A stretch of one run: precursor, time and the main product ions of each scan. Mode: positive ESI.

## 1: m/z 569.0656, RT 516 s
high, 15 to 50%:
176.1221 190.9022 206.1419 220.1697 226.9474 232.0722 267.2857 282.8297 284.8111 287.3105 311.7026 312.2967 402.9615 404.7549 424.7018 455.8488 484.8310 490.1454 534.5414
top, over 50%:
81.0307 117.0922 175.1319 184.8903 194.1042 244.1634 282.2701 310.3094 399.1999

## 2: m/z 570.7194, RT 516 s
low, up to 4%:
99.0728 140.9611 186.1300 195.9730 203.0493 245.1348 300.8004 305.0013 404.1189 405.9916 409.7086 422.7378 453.8491 523.8802 554.3786 567.1835 568.5773 568.8871
mid, 4 to 15%:
81.0285 185.8881 233.1716 255.9903 261.1456 344.7759 496.4007 565.3320 567.3580
top, over 50%:
570.7163

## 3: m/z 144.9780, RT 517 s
low, up to 4%:
104.0432 123.9631
mid, 4 to 15%:
131.9615
top, over 50%:
121.9653

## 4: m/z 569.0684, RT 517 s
high, 15 to 50%:
158.9662 204.9964 215.1232 253.9106 282.2407 285.8167 291.2051 304.9756 311.3205 313.7033 333.1714 335.9642 445.2766 494.1819 500.8713 552.5391 565.5903 566.5834 567.4907
top, over 50%:
117.0917 186.1242 215.1455 282.2818 310.3257

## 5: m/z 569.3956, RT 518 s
high, 15 to 50%:
85.1015 157.1014 184.8869 185.9792 186.1280 230.9838 233.1727 247.8087 295.8881 429.2877 488.3219 501.7406 510.6660 563.3477 563.3760 567.3575
top, over 50%:
81.0301 215.1484 248.1655 282.2817 286.8524 341.1600 424.7590

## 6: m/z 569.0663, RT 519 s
high, 15 to 50%:
82.9483 145.0838 157.1051 175.1274 177.1500 186.1197 207.1254 247.8265 284.8143 286.8614 305.1476 310.3103 353.8011 400.7201 413.0670 447.2888 487.0799 565.7147 566.5733
top, over 50%:
117.0893 184.8876 215.1455 282.2808

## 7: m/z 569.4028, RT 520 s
high, 15 to 50%:
81.0665 90.9748 140.0648 157.1276 175.1274 244.1723 352.7852 402.7307 409.2698 438.7921 445.2828 567.5839 569.3981
top, over 50%:
81.0308 117.0909 176.1350 186.1239 226.9560 273.1896 282.2778 283.2865 424.7387 566.5701 567.3647

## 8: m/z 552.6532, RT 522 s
mid, 4 to 15%:
298.3437
top, over 50%:
550.6296

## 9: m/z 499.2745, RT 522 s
mid, 4 to 15%:
80.9475 125.9942 152.0102 163.9146 165.9151 192.9508 233.1552 240.1102 252.8888 282.8200 283.8210 286.8090 302.8267 320.8701 332.0261 336.2389 388.8466 450.8613 484.0728 496.8516 497.2221 497.2836
high, 15 to 50%:
162.9086 184.8866 226.9563 285.8165
top, over 50%:
284.8132 499.2730

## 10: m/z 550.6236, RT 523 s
low, up to 4%:
80.9498 90.9757 117.0915 148.1152 158.9902 162.9073 190.8834 221.0642 241.0474 276.1913 284.8060 285.8142 289.9207 296.3333 299.3489 305.1682 335.1776 352.8008 368.9612 384.7357 424.7515 515.1256 529.0944 536.6844 548.6177 549.0649
mid, 4 to 15%:
298.3478
top, over 50%:
550.6296

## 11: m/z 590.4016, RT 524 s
mid, 4 to 15%:
81.0345 117.0902 184.8858 186.1257 208.9192 212.9862 215.1385 216.9220 244.8403 245.1658 252.8879 256.8540 267.1777 273.1810 284.8218 343.1794 352.8880 355.8057 372.2389 389.3531 394.8045 587.4847 588.3775 588.4950
high, 15 to 50%:
310.3140 588.5549
top, over 50%:
587.5549 590.3969

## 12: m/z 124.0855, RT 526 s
low, up to 4%:
84.0434 116.9679
top, over 50%:
124.0867

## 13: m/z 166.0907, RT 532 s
low, up to 4%:
142.9647
mid, 4 to 15%:
84.0421 109.0786 125.0798 126.0851 148.0849 149.0676 150.0386 150.0651
top, over 50%:
124.0865

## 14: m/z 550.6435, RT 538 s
mid, 4 to 15%:
90.9750 135.1730 156.9889 158.9670 184.8918 194.7681 197.0201 211.0409 271.2269 282.8217 289.0535 295.8074 296.2559 299.0568 421.7755 430.9424 436.8611 493.9774 501.8320 505.0554 547.3864 548.0258 548.0554
high, 15 to 50%:
80.9489 296.3332 297.3359 299.3503
top, over 50%:
298.3449

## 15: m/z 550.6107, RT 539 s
high, 15 to 50%:
82.8789 82.9504 87.0459 162.9131 190.9054 191.8700 200.1210 211.1019 216.9237 270.3218 295.2695 296.3282 298.1966 298.7642 299.3528 324.9807 344.7776 346.7983 383.1441 383.1767 433.7583 448.2388 484.9128 520.7027 535.7078 547.4659 548.6211
top, over 50%:
298.3463

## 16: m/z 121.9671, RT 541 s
mid, 4 to 15%:
116.9741
top, over 50%:
121.9663

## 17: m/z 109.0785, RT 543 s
mid, 4 to 15%:
93.0567 96.9989 104.9405 106.0147
top, over 50%:
109.0756

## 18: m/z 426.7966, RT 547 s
mid, 4 to 15%:
90.9339 123.0487 139.1287 152.0074 166.1216 184.8837 190.0532 190.8743 195.0574 222.9018 258.8880 270.8748 271.9738 285.8285 286.8082 311.0269 328.2484 337.1632 380.9189 382.9317 407.2233 409.4127 424.2533 425.2171 425.2896
high, 15 to 50%:
190.9029 242.8483
top, over 50%:
90.9763

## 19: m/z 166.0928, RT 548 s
low, up to 4%:
107.0587 125.1100
mid, 4 to 15%:
84.0436 123.0440 125.0721 125.0889 137.0695 148.0850 149.0713
top, over 50%:
124.0873 166.0958

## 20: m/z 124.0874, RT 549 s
low, up to 4%:
84.0454
top, over 50%:
124.0866

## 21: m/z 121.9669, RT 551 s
mid, 4 to 15%:
81.0582
top, over 50%:
121.9665

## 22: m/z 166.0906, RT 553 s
low, up to 4%:
123.0687 138.0683 151.0101
mid, 4 to 15%:
84.0455 125.0713 125.0882 148.0855 150.0645
top, over 50%:
124.0875

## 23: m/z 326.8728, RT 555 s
mid, 4 to 15%:
159.9606 181.0803 184.8907 189.0115 190.9710 200.0438 213.9828 220.8742 228.8728 246.9115 258.8904 259.1292 259.8932 261.8954 263.8953 279.8990 284.8182 325.1658
high, 15 to 50%:
158.9643
top, over 50%:
90.9766

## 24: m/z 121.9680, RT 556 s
mid, 4 to 15%:
103.9538
top, over 50%:
121.9662

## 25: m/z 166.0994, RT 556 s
low, up to 4%:
108.0726 120.0551 148.0481 148.0855 149.0690 151.0166
mid, 4 to 15%:
81.0428 84.0486 107.0597 125.0692 125.0884
high, 15 to 50%:
124.0874
top, over 50%:
166.0969

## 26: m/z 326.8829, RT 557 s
low, up to 4%:
91.9796 104.0060 107.9524 132.9876 190.0181 221.1177 230.8848 239.1070 240.0951 325.2042
mid, 4 to 15%:
189.0162 190.9022 208.9139 253.1109 261.8905 262.8941 263.8929 325.2707
high, 15 to 50%:
158.9633
top, over 50%:
90.9761

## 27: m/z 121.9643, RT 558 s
mid, 4 to 15%:
121.0775 121.9393 122.0771 122.0965
top, over 50%:
121.9668

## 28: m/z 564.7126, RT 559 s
mid, 4 to 15%:
82.9471 178.1253 218.9328 228.9014 297.2838 299.3050 317.8807 327.3457 327.8748 337.1209 362.0019 510.8781 562.2374
high, 15 to 50%:
90.9765 158.9613 281.3009 283.2780 309.3282 311.3157 353.8045 362.9282 561.3073 562.3354 563.0166
top, over 50%:
226.9505 282.2783 310.3134 564.7158

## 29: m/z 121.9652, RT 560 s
mid, 4 to 15%:
107.0744
top, over 50%:
121.9643

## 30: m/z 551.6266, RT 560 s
low, up to 4%:
107.9664 162.9156 177.1629 179.1500 183.1017 184.8842 190.0719 206.1424 216.9224 218.9196 283.7242 296.3321 297.7455 322.9854 334.8833 346.2393 355.8825 381.8182 383.7460 481.8840 484.7662 488.1248 541.5106 549.7099 549.7615
mid, 4 to 15%:
299.3470
high, 15 to 50%:
298.3478
top, over 50%:
551.6324

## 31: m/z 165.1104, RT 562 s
mid, 4 to 15%:
84.0429 95.0126 109.0740 123.0906 125.0671 148.0872
high, 15 to 50%:
165.1098
top, over 50%:
124.0856

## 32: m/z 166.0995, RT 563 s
low, up to 4%:
83.0593 108.0611 123.9821
mid, 4 to 15%:
84.0444 84.0627 125.0767 136.0988 148.0896 149.0806
top, over 50%:
124.0857 166.0983

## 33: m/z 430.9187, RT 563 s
mid, 4 to 15%:
82.9415 109.0994 119.0620 126.0281 140.0703 159.9681 161.0191 169.0558 177.0068 190.0234 203.0540 215.9930 227.9160 265.2810 292.9649 297.1791 343.2083 359.9701 362.9281 384.0305 428.2336
high, 15 to 50%:
80.9471 158.9653 184.8887 429.2791 429.3202
top, over 50%:
90.9755 226.9530

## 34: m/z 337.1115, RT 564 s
high, 15 to 50%:
80.9479 132.9865 135.0188 151.9999 220.1051 234.1017 257.1595 268.9920 270.9772 275.0830 275.1181 292.2519 302.2688 319.1507 321.1408 335.2078
top, over 50%:
169.0329

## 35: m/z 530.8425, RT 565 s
mid, 4 to 15%:
80.9487 82.9437 90.9746 158.9640 184.8911 186.0266 202.1240 205.1035 206.9017 218.9251 223.0330 228.9551 230.9797 250.8789 251.0823 258.0067 315.9680 317.9599 326.9928 342.8945 360.8600 362.9367 420.8003 438.9456 464.9552 486.7630 529.2902
top, over 50%:
226.9493

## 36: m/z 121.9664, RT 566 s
mid, 4 to 15%:
95.0603
top, over 50%:
121.9646

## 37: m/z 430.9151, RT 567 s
low, up to 4%:
209.9115 244.9582 315.1892
mid, 4 to 15%:
135.0074 161.0219 164.0785 180.9139 182.8889 184.8943 187.1287 230.9539 248.9628 258.0087 292.8734 293.0744 295.9482 328.8592 348.9818 363.2130 393.0296 398.3363 428.3073 429.0379 429.2385
high, 15 to 50%:
90.9758 158.9618 429.2782
top, over 50%:
226.9491

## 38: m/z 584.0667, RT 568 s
mid, 4 to 15%:
82.9439 90.9762 100.0816 206.0886 208.8707 216.9405 248.8623 266.9397 282.8185 284.0913 399.9169 415.0330 513.3929 547.5020 560.0335 581.3375
high, 15 to 50%:
80.9465 226.9505 250.8554 263.9561 324.9885 354.9334 415.0053 530.3426 558.3510 559.8757 581.6255
top, over 50%:
582.3698

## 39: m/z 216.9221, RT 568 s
high, 15 to 50%:
82.9459 91.0527 134.0735 148.0891 159.0531 175.0920
top, over 50%:
80.9469 84.0604 90.9753 158.9662

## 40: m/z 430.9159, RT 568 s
low, up to 4%:
137.0745 191.0156 243.0618 362.9146
mid, 4 to 15%:
83.0072 90.9467 90.9749 135.0040 147.0164 158.9644 160.0374 182.8985 184.8887 190.0226 234.0145 258.8941 266.0054 296.0056 363.9101 365.0377 365.1114 383.9511 387.1499 428.3042 429.1587 429.2830 429.3099
top, over 50%:
226.9508

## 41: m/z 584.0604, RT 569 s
mid, 4 to 15%:
157.1281 177.1231 179.9729 188.1450 207.1482 208.9101 216.9213 225.8912 226.9497 261.1648 276.9604 282.2815 303.8643 324.8528 332.9273 350.8109 352.7996 413.9802 428.3671 504.2021 517.5118 581.2603 581.4088 582.4153
high, 15 to 50%:
80.9476 206.1359 582.3655
top, over 50%:
584.0638

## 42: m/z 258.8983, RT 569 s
mid, 4 to 15%:
80.9489 108.9856 148.0114 154.1314 158.9673 174.0180 190.8897 190.9692 208.9130 213.9703 215.0031 243.0789 257.1365
top, over 50%:
90.9754

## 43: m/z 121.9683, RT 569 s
mid, 4 to 15%:
81.0463
high, 15 to 50%:
107.0606
top, over 50%:
121.9673

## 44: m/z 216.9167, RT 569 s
high, 15 to 50%:
160.0879 162.1017 174.0812 178.0496
top, over 50%:
80.9442 90.9765

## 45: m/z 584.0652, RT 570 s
mid, 4 to 15%:
81.0296 117.0901 148.0083 184.8917 184.9791 186.1236 190.8991 216.9262 259.1573 261.0922 293.2057 349.9448 352.7948 379.9279 386.2368 393.8829 424.9547 494.9055 529.9478 535.9023 554.3881 558.0210 581.8135
high, 15 to 50%:
82.9467 399.9327 581.2751
top, over 50%:
582.3691 584.0615

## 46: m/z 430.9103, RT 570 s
mid, 4 to 15%:
123.9410 152.0068 158.9492 158.9662 193.0464 204.9807 205.0049 205.0666 220.8388 227.9461 227.9886 256.1254 260.9408 265.1441 283.0405 293.1479 295.8792 302.9746 375.2383 388.9611 428.0498 428.3090 428.3685 429.3258 429.3610
high, 15 to 50%:
429.2794
top, over 50%:
90.9761 226.9518

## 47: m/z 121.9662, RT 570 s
high, 15 to 50%:
122.0950
top, over 50%:
121.9668

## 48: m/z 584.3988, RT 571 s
high, 15 to 50%:
133.0822 135.0066 140.9947 158.9622 180.1157 184.8899 195.9682 196.9819 206.1324 218.9281 222.9710 247.1204 248.8663 261.1609 277.0692 299.1693 307.1120 331.9609 382.9706 414.9720 416.7666 466.8991 494.9055 576.7241 581.8939 582.8599
top, over 50%:
582.3630 584.3950

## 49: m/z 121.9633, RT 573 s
mid, 4 to 15%:
122.0660
top, over 50%:
121.9639 122.0955

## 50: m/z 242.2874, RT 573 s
high, 15 to 50%:
82.9466 86.0123 86.1056 87.9763 161.1119 167.1414 175.9488 213.9858 224.1033
top, over 50%:
85.0996 90.9774 107.9678 135.1044 184.8857

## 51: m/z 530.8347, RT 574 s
low, up to 4%:
135.0078 163.0015 172.0125 201.2374 236.9062 259.9258 277.1831 293.1386 295.9503 325.0090 341.1685 394.9764 397.2200 450.9106 529.2940
mid, 4 to 15%:
184.8859 190.9063 192.8974 226.9214 256.9088 361.9821 362.9248 363.8895 377.1127 386.9717
high, 15 to 50%:
90.9783 158.9627
top, over 50%:
226.9515

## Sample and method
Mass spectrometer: impact
Method: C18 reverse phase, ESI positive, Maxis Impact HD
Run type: blank
Project: Malawi Legume Study
MassIVE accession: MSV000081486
